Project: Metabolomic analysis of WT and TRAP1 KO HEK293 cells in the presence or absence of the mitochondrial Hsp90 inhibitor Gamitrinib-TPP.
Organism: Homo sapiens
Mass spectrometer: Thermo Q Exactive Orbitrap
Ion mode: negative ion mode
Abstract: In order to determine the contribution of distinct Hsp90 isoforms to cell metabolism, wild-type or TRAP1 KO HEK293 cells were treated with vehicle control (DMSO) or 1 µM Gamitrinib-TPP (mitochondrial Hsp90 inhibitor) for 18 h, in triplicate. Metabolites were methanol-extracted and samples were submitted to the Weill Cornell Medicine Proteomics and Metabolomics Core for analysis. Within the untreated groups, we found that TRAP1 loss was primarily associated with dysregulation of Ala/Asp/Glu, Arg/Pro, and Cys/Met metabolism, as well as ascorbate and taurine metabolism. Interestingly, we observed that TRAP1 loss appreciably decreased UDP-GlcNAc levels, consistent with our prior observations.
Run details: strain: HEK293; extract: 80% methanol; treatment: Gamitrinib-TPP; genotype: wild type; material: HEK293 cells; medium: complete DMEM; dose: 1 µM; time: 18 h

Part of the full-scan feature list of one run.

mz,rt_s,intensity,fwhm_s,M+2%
174.955,1133,3.2e5,215,-
232.979,1135,1.0e6,211,-
99.006,1137,5.0e5,353,-
223.020,1137,3.3e5,151,-
141.017,1246,1.0e6,7,1
146.966,1246,4.2e5,7,-
117.020,1248,8.1e5,8,1
133.014,1248,7.3e5,7,-
75.009,1249,5.5e5,4,-
98.025,1249,4.3e5,5,-
172.958,1253,4.2e5,8,-
255.233,1253,4.0e5,7,-
384.972,1253,3.3e5,8,-
83.025,1274,4.1e5,7,-
172.958,1278,4.1e5,7,-
83.025,1286,3.1e6,5,-
98.025,1286,2.7e6,8,-
75.009,1286,2.0e6,8,-
106.041,1286,8.4e5,4,-
99.020,1286,6.8e5,4,-
85.004,1286,6.7e5,4,-
92.026,1286,6.3e5,5,-
114.020,1286,6.0e5,4,-
97.041,1286,6.0e5,4,-
103.004,1286,5.9e5,4,-
72.993,1286,5.5e5,4,-
133.014,1286,5.4e5,4,-
155.002,1286,5.4e5,18,-
84.009,1286,5.4e5,4,-
109.041,1286,5.3e5,4,-
102.020,1286,5.2e5,4,-
107.025,1286,5.0e5,4,-
111.020,1286,4.8e5,4,-
96.009,1286,4.8e5,4,-
96.970,1286,4.8e5,8,-
95.025,1286,4.8e5,4,-
108.020,1286,4.5e5,4,-
113.036,1286,4.4e5,4,-
88.988,1286,4.0e5,4,-
86.025,1286,3.7e5,4,-
